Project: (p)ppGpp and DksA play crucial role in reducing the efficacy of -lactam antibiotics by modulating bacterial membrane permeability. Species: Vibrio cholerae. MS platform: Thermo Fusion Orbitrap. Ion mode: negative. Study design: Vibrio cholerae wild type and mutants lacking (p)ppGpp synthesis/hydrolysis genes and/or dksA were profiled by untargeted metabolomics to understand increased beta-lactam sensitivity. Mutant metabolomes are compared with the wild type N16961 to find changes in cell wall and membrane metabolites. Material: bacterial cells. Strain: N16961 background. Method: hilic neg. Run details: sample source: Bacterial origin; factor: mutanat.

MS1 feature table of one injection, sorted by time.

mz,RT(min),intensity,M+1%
378.8647,15.99,4.5e3,-
288.8875,16.05,1.0e4,-
176.9810,16.05,5.9e3,-
164.0208,16.05,4.9e3,-
101.0242,16.07,4.2e4,-
588.7513,16.07,4.8e3,-
410.9034,16.07,4.4e3,-
136.0515,16.10,5.7e3,-
330.8981,16.10,4.8e3,-
75.0086,16.13,4.5e4,-
202.0263,16.13,1.0e4,-
221.0668,16.13,4.7e3,-
112.9991,16.16,6.4e3,-
143.9784,16.16,5.2e3,-
127.0011,16.19,4.3e4,-
270.2158,16.19,4.6e3,-
134.0471,16.22,3.9e4,-
187.0975,16.22,7.0e3,-
98.9667,16.25,5.1e4,-
108.9018,16.27,4.7e4,-
435.2697,16.27,5.3e3,-
408.7710,16.27,4.9e3,-
155.0461,16.30,5.0e3,-
89.0242,16.33,5.7e4,-
103.0399,16.33,7.6e3,-
468.8679,16.33,7.5e3,-
388.9129,16.33,5.7e3,-
484.8420,16.33,5.0e3,-
75.0086,16.38,3.6e4,-
98.0246,16.38,2.7e4,-
518.8740,16.38,4.7e3,-
127.0011,16.41,4.4e4,-
158.0902,16.41,4.9e3,-
213.1861,16.41,4.8e3,-
392.8803,16.44,2.6e4,-
141.0920,16.50,5.4e3,-
192.9586,16.53,1.6e4,-
125.9001,16.53,4.8e3,-
157.0869,16.59,3.5e4,-
105.0192,16.59,3.0e4,-
